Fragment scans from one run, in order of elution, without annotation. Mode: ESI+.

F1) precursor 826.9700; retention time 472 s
618.687:10 709.399:12 738.433:9 763.166:12 772.277:9 782.208:18 783.103:21 790.117:10 790.876:14 797.335:9 808.046:100 808.961:75 809.527:35 817.261:14

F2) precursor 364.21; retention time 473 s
300.274:6 302.116:7 304.133:9 305.133:6 318.102:25 319.121:18 320.157:20 328.100:10 329.052:8 332.171:10 345.122:16 346.113:100 347.081:36 354.868:6

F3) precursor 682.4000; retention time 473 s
374.220:6 600.431:5 621.243:8 628.044:7 637.099:7 638.159:24 646.240:16 647.029:10 650.829:8 663.262:6 664.185:100 665.055:19 665.754:5 672.639:12

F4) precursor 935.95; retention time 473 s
424.906:13 680.200:14 742.987:13 789.299:22 809.109:19 872.325:13 890.367:18 891.466:28 892.097:21 898.856:17 899.363:28 902.918:39 917.283:100 918.632:17

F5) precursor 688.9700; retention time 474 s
624.431:6 626.366:8 642.117:10 643.058:7 644.192:27 645.181:18 649.130:8 651.946:18 652.993:18 661.179:6 670.232:100 671.076:93 671.938:8 679.239:9

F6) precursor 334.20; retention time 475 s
205.127:5 256.228:4 260.208:6 272.154:7 274.118:8 288.131:26 289.082:5 290.150:18 298.124:11 302.161:5 306.304:6 316.218:100 317.080:26 324.752:9

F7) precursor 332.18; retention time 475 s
260.148:8 270.224:11 272.305:6 286.110:20 287.255:5 288.086:20 289.154:6 296.235:11 297.130:6 300.004:6 304.121:8 314.112:100 315.034:20 323.184:6

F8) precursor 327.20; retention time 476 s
132.961:91 176.972:32 220.963:21 239.101:20 263.100:4 265.147:8 267.075:4 281.074:20 282.239:5 283.078:26 291.116:13 299.214:4 309.089:100 310.088:16

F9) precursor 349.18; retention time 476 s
217.067:6 276.150:4 287.247:6 289.181:4 290.236:5 303.090:12 304.207:11 305.196:17 306.202:6 313.093:7 317.250:5 330.332:14 331.121:100 332.114:33

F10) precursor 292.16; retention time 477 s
99.931:10 147.110:8 230.088:9 231.149:7 232.149:9 234.136:9 246.106:24 248.098:16 260.085:15 264.105:9 273.086:11 274.087:100 275.042:26 282.778:6

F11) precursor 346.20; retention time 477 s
164.067:7 234.153:11 248.154:44 282.057:7 300.143:19 301.098:9 302.213:28 303.197:7 310.192:14 314.051:7 318.157:7 328.067:100 329.072:51 346.204:77

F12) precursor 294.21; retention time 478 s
162.016:12 232.135:3 234.119:5 248.047:8 250.091:7 258.084:5 262.119:5 266.070:2 276.088:100 277.037:9

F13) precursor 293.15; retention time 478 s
147.045:4 177.200:3 231.043:6 232.116:4 233.101:5 247.113:13 248.090:5 249.107:19 257.083:6 261.113:12 265.166:5 274.142:15 275.134:100 276.133:10

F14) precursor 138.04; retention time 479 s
66.921:3 68.966:3 94.969:6 95.923:35 97.108:8 110.060:100 111.027:5 119.973:47 121.082:10 128.167:3

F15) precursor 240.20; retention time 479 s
166.125:100 194.114:4 207.995:4 212.101:3 222.074:24 223.040:4

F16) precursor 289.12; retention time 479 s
228.097:3 243.139:4 245.131:10 253.124:24 270.180:5 271.060:100 272.055:3

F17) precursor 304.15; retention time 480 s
188.009:3 216.081:8 230.168:6 244.132:5 258.121:66 259.063:4 260.187:18 261.167:4 268.088:5 269.061:3 276.231:5 285.132:8 286.188:100 287.077:15

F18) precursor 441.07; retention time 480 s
361.236:5 377.130:5 378.260:8 379.250:6 380.227:4 394.195:8 395.176:10 396.254:10 397.183:14 404.230:9 405.132:21 422.243:88 423.129:100 424.117:18

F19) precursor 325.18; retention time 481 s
179.129:6 251.080:10 263.087:11 266.061:25 268.055:15 269.068:26 279.041:14 281.170:11 289.135:14 293.106:8 306.343:6 307.076:100 308.111:19 310.127:29

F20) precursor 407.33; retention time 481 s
319.064:5 344.959:7 346.156:4 347.221:6 361.226:10 362.102:10 363.174:14 364.148:8 371.094:12 372.062:6 375.143:6 379.161:4 389.053:100 390.141:41

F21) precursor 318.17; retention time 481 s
232.174:6 254.174:5 256.195:7 258.118:11 272.192:8 273.070:7 274.140:23 282.217:9 283.087:4 285.933:6 290.171:9 300.078:100 300.739:5 301.258:16

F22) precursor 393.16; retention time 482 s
331.235:11 332.087:3 333.090:5 334.216:11 347.120:10 348.152:4 349.062:12 350.206:4 357.145:11 361.093:7 365.166:3 374.250:5 375.098:100 376.191:23

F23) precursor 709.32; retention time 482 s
393.455:3 628.981:3 633.334:6 647.133:6 648.355:5 650.324:4 655.193:5 663.133:6 665.204:16 672.887:14 690.297:5 691.137:100 692.112:17 700.650:6

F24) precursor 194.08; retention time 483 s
130.011:2 134.943:6 148.019:11 150.140:5 151.100:3 152.058:10 152.959:9 162.080:2 162.998:3 165.952:12 176.083:100 177.085:5 178.185:2

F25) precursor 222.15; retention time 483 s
103.015:9 120.933:80 130.896:100 134.981:5 147.999:12 152.080:5 162.988:63 176.141:11 177.952:7 179.951:8 194.087:6 203.133:10 204.047:62 205.014:16

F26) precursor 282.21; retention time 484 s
144.147:3 168.193:3 208.060:2 220.081:2 222.008:8 235.193:2 236.071:11 238.075:6 246.021:4 247.269:2 250.164:4 264.149:100 265.000:6 272.836:4

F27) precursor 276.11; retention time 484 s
151.110:4 188.130:7 190.141:4 202.078:4 216.172:8 217.189:4 230.130:21 232.201:13 234.104:5 244.131:4 248.078:7 257.197:5 258.090:100 259.172:10

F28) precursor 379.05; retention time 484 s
319.090:2 332.171:4 333.126:4 334.172:5 335.112:4 343.080:5 360.219:35 361.089:100 362.064:6

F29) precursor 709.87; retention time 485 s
630.231:8 633.049:7 648.348:19 664.460:11 665.169:29 666.310:13 672.977:19 673.592:10 674.191:27 678.487:7 691.190:100 692.095:91 693.075:15 700.205:13

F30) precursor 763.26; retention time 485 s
637.339:8 645.979:5 657.097:6 681.223:5 681.869:8 696.038:6 701.136:9 719.083:35 727.008:19 728.062:6 744.108:10 745.109:100 746.218:9 754.155:5

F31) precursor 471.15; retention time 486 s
408.259:7 409.081:9 410.125:6 425.084:10 426.125:21 427.196:16 434.169:11 435.074:20 436.087:7 440.233:6 452.211:55 453.093:100 454.132:30 462.207:8

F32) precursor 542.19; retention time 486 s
462.135:7 480.231:7 496.065:5 497.272:5 498.183:17 499.114:6 505.021:4 506.157:19 506.939:10 509.987:5 523.193:30 524.131:100 525.184:27 532.838:9

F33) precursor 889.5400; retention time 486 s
406.139:5 440.074:5 487.092:5 493.225:5 559.468:7 709.397:5 775.305:4 808.856:8 818.512:9 837.300:5 845.213:26 853.158:16 871.095:100 872.193:13

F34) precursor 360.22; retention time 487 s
262.286:11 298.132:7 300.219:7 302.201:9 314.212:14 315.137:6 316.250:21 317.229:8 324.180:13 325.120:7 328.155:7 341.237:9 342.102:100 343.109:37

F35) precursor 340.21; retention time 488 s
266.030:4 272.100:4 276.140:4 278.067:4 280.182:7 280.939:11 294.129:11 295.131:6 296.150:17 304.118:8 305.069:7 308.068:7 322.143:100 323.113:18

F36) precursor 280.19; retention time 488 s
206.000:4 208.162:15 218.090:7 220.091:12 234.125:11 235.125:3 236.077:10 244.045:8 245.089:4 248.096:18 252.124:8 262.082:100 263.099:13 280.190:42

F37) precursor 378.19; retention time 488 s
316.153:6 318.201:6 319.201:5 331.138:4 332.161:13 333.188:8 334.179:10 342.199:10 342.990:4 346.172:7 359.220:31 360.135:100 361.105:34 369.108:4

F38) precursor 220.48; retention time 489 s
136.997:17 174.103:13 175.022:12 175.906:9 177.044:10 177.989:18 179.016:9 190.102:7 191.067:6 192.040:29 193.116:12 202.037:100 203.103:99 204.092:10

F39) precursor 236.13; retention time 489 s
147.975:3 176.047:8 179.986:8 190.062:29 190.957:5 191.991:9 193.981:6 203.976:8 206.089:3 208.068:7 213.781:4 218.020:100 219.045:12 221.076:4

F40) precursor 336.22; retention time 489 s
220.130:4 248.198:4 249.963:4 262.170:4 274.026:8 276.067:10 276.849:8 290.134:18 291.017:7 292.207:12 300.147:9 308.062:4 318.104:100 319.125:22

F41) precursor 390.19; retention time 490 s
177.150:5 316.207:5 326.132:8 328.211:7 330.155:5 332.014:6 344.112:14 346.102:13 354.112:7 355.154:5 362.176:5 372.179:100 373.076:18 381.364:6

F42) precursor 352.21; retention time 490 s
288.059:3 290.328:6 292.093:8 306.167:12 307.172:5 308.107:10 309.212:3 316.159:8 317.055:4 319.952:6 324.077:5 334.109:100 335.172:18 342.985:4

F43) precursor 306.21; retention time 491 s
232.093:6 244.224:5 246.220:9 260.091:23 261.061:6 262.222:13 263.176:4 270.102:10 274.105:8 275.064:7 278.145:5 287.038:4 288.123:100 289.023:31

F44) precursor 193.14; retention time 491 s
116.872:54 119.006:4 132.966:5 135.103:5 137.057:4 147.132:19 148.013:6 149.043:5 150.070:9 151.075:23 152.017:11 165.064:36 174.977:100 176.021:20

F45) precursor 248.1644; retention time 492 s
95.994:3 148.023:3 161.056:4 179.100:3 184.992:3 198.068:100 202.185:12 203.063:3 204.157:4 212.934:4 220.022:6 229.089:3 230.073:80 231.042:9

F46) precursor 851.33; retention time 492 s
702.977:12 743.140:9 757.772:10 782.614:21 806.940:19 810.424:10 815.131:17 816.389:12 818.999:12 829.036:9 830.476:11 832.528:21 833.255:100 842.377:10

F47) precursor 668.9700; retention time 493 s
606.175:9 614.044:10 615.227:8 623.154:13 624.274:15 625.202:26 632.091:20 633.045:31 634.177:8 636.239:12 637.218:7 650.193:96 651.159:100 660.033:7

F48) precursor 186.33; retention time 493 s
108.965:2 113.966:4 125.936:22 126.935:5 137.948:4 140.018:14 142.043:7 144.078:26 154.111:3 157.953:3 167.989:100 169.007:3

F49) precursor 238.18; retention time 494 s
178.131:100 192.056:4 193.132:2 194.060:3 210.085:3 220.090:38 221.163:3

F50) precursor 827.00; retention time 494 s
478.271:13 697.148:11 754.510:11 764.155:10 767.349:10 780.498:11 782.238:13 783.144:33 790.210:14 791.229:30 808.255:100 809.145:88 810.187:16 817.313:9

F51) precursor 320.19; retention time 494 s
246.192:3 256.993:3 258.155:6 260.070:11 262.059:4 274.139:29 275.108:6 276.119:18 284.086:6 288.021:4 292.034:5 302.145:100 303.150:12 310.895:5

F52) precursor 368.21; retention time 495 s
250.162:4 280.216:4 290.246:4 306.290:4 308.148:6 322.175:12 323.160:7 324.161:7 325.165:4 332.101:12 333.143:8 349.180:19 350.155:100 351.096:23

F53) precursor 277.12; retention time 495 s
161.097:6 187.117:11 217.104:7 218.218:5 231.051:30 232.088:6 233.077:15 235.128:7 245.083:6 247.224:6 249.039:6 258.056:8 259.115:100 259.983:6

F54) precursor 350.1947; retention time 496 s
205.094:7 286.128:5 288.173:8 290.206:10 304.163:22 305.185:8 306.153:16 314.124:12 315.006:5 318.159:5 322.142:5 331.158:12 332.142:100 333.057:26

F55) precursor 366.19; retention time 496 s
304.154:7 305.215:4 306.140:7 307.129:5 320.139:13 321.098:6 322.170:11 330.185:10 331.081:5 334.071:8 347.143:11 348.132:100 349.094:22 366.185:6

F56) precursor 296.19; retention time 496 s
164.072:3 232.121:3 234.163:4 236.138:47 250.101:13 251.078:5 252.096:10 260.133:9 264.155:7 268.192:3 277.248:8 278.076:100 279.046:11 287.175:5

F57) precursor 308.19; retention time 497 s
175.041:5 192.050:8 244.114:5 246.146:6 248.124:8 261.113:5 262.192:18 263.099:8 264.083:33 272.075:22 276.083:8 289.201:17 290.110:100 291.051:21

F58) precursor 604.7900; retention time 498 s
515.339:7 558.206:6 560.268:18 561.155:14 568.051:10 569.057:22 572.154:6 573.361:9 585.686:5 586.201:100 587.196:76 588.191:7 595.176:10 596.139:9

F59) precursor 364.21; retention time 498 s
220.157:4 302.127:7 303.245:5 304.238:9 318.196:13 319.267:7 320.172:12 321.103:4 328.083:12 329.141:7 332.141:14 345.180:11 346.178:100 347.110:25

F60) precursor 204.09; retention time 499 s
125.948:42 137.905:8 144.095:3 154.077:3 158.117:3 159.150:3 160.054:3 161.995:7 167.962:31 176.030:13 185.961:100 186.998:7 188.945:2

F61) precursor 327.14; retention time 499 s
241.997:14 253.015:8 264.117:8 267.136:11 270.014:7 271.162:18 281.150:18 283.117:14 291.176:11 295.230:7 308.210:12 309.093:100 310.121:19 327.137:27

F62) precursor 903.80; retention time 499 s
313.896:13 365.713:21 482.152:13 492.306:12 703.606:13 772.183:25 787.254:16 841.264:18 845.270:13 859.066:37 859.928:15 871.460:17 885.277:100 886.022:37

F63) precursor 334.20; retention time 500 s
176.058:7 220.121:9 244.151:6 260.185:11 272.192:9 274.115:14 288.133:20 289.163:8 290.142:22 298.134:11 302.189:11 306.168:7 316.155:100 317.126:24

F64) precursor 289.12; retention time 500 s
243.056:3 244.116:2 245.058:3 253.069:14 257.155:3 261.247:2 270.203:11 271.098:100 272.152:4

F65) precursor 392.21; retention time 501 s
328.221:2 330.167:9 332.185:3 334.264:2 346.248:100 347.158:12 348.222:14 356.066:6 360.123:4 374.107:63 375.116:11 382.802:3

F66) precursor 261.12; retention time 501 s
201.020:9 202.194:6 214.153:7 215.113:19 216.028:7 217.102:26 218.180:8 218.972:36 231.193:6 232.963:12 242.094:12 243.136:70 244.134:18 246.070:100

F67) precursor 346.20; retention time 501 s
248.151:22 258.143:6 272.157:5 284.248:6 300.074:15 301.150:10 302.233:19 310.101:11 311.152:8 314.020:5 318.081:5 328.127:100 329.069:36 336.979:5

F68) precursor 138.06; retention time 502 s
68.943:7 81.955:17 91.049:10 95.992:100 96.862:21 106.947:2 110.014:49 111.095:32 116.878:3 119.995:35 120.980:16

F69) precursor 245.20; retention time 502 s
113.921:100 132.042:6 168.066:14 185.100:4 186.089:42 199.040:3 200.993:6 203.109:7 209.174:2 210.146:8 217.046:7 227.007:34 228.161:34

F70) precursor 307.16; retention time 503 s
245.108:5 246.299:5 247.120:6 260.148:6 261.134:15 262.121:28 263.199:12 264.057:5 271.121:7 275.163:11 279.157:4 288.206:34 289.074:100 290.210:24

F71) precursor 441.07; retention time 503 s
378.126:9 381.023:7 382.277:5 394.168:7 395.052:13 396.100:12 397.157:9 404.155:10 405.093:15 408.046:5 409.118:5 422.248:100 423.117:100 424.146:21

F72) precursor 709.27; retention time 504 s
409.405:5 582.180:6 626.619:5 655.186:10 660.327:7 665.274:11 673.168:32 681.808:6 687.150:8 690.337:6 691.132:100 691.792:7 692.383:12 700.315:18

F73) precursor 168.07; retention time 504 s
84.009:4 97.996:9 108.037:3 112.100:2 121.987:5 124.094:8 124.936:3 125.942:100 127.054:4 136.070:2 138.082:11 140.048:14 149.932:44 151.087:8

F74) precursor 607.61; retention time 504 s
361.375:5 545.128:14 546.302:11 562.151:8 563.234:23 564.044:10 570.832:6 571.333:19 572.082:10 576.163:5 589.173:100 590.252:62 591.412:7 599.308:5

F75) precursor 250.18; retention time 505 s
114.037:7 188.232:4 190.035:7 191.073:5 192.077:5 204.054:16 205.122:4 205.991:19 207.126:5 208.099:4 214.010:5 222.062:7 232.053:100 233.023:14

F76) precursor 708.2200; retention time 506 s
607.863:5 628.252:8 634.310:4 645.919:8 663.269:5 664.293:15 665.298:9 672.101:21 677.345:5 689.443:23 690.181:100 691.112:22 693.771:9 698.905:11

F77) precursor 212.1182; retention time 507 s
93.927:87 118.906:83 152.030:8 166.038:7 170.127:5 180.193:2 184.175:3 194.113:54 195.031:100

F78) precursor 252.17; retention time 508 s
138.079:8 166.040:36 178.186:4 192.105:5 194.073:100 206.088:7 207.939:3 209.950:3 220.105:2 224.018:3 234.053:93 235.096:10

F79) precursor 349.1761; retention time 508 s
275.188:4 276.215:4 287.064:6 289.057:7 303.193:16 304.148:7 305.219:11 306.086:6 313.095:9 317.222:5 321.112:7 330.276:10 331.135:100 332.123:24

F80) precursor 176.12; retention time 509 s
83.009:7 101.890:11 108.125:9 109.007:12 116.035:8 118.157:7 120.112:10 130.055:30 133.050:12 135.112:21 148.070:28 157.975:100 159.059:22 161.058:79

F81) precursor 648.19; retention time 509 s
368.190:6 568.218:10 585.242:6 586.385:9 603.356:18 604.305:19 612.176:11 612.992:6 616.147:8 629.201:22 630.188:100 631.124:17 638.513:5 639.315:5

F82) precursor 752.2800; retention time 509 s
495.713:7 551.098:5 589.056:6 620.384:6 662.352:6 663.188:6 672.293:6 690.266:6 707.283:11 708.230:23 716.184:16 733.082:7 734.140:100 735.111:14

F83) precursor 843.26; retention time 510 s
445.206:9 598.097:10 607.805:12 745.203:7 766.445:8 797.244:10 798.784:10 799.399:14 803.081:7 806.385:8 807.103:10 807.634:15 824.086:18 825.036:100

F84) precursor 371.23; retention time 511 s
132.977:55 177.027:42 220.915:13 265.149:14 283.108:21 309.104:7 325.029:13 326.113:6 327.129:28 328.167:7 335.161:10 352.193:16 353.086:100 354.127:40

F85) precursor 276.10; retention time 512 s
188.182:5 202.224:7 216.157:21 216.997:7 218.065:5 230.110:15 232.038:21 234.048:18 240.146:7 244.081:5 248.075:7 257.185:6 258.069:100 259.123:14

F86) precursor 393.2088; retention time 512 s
300.148:8 331.230:10 333.182:6 334.136:5 347.150:14 348.187:5 349.141:22 350.093:5 357.220:11 358.173:5 361.125:13 374.304:5 375.085:100 376.169:26

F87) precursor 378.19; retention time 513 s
288.216:4 314.181:5 316.163:12 318.173:12 332.099:14 333.041:9 334.213:54 335.207:10 342.116:15 343.014:7 346.130:7 359.131:24 360.228:100 361.119:39

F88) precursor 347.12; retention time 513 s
285.068:3 287.082:5 288.218:4 300.279:3 301.155:5 302.136:7 303.164:6 310.169:4 311.177:6 315.079:5 319.105:5 328.180:12 329.105:100 330.124:14

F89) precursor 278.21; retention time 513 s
184.222:8 190.091:6 218.033:11 218.924:4 220.029:4 232.106:20 233.100:5 234.044:13 236.264:6 242.078:7 246.019:8 250.204:5 260.096:100 261.092:17

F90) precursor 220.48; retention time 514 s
160.015:6 160.976:4 162.064:6 174.131:14 175.016:11 176.008:15 177.101:11 178.027:9 179.053:8 188.176:7 192.190:14 193.167:19 202.120:100 202.996:63

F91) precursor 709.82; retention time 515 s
471.143:7 475.380:11 647.396:12 648.232:12 654.923:8 664.273:12 665.368:15 666.322:15 673.102:21 674.397:16 691.118:100 691.673:17 692.213:70 693.201:15

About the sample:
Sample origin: Ircinia campana
Mass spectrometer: 7T LTQ FT Ultra, Thermo Fisher Scientific
Sample: method: reverse phase LC, positive ESI, FT-ICR; setting: near-shore hard bottom reef; treatment: inhalant reef water; material: seawater dissolved organic matter extract
Study: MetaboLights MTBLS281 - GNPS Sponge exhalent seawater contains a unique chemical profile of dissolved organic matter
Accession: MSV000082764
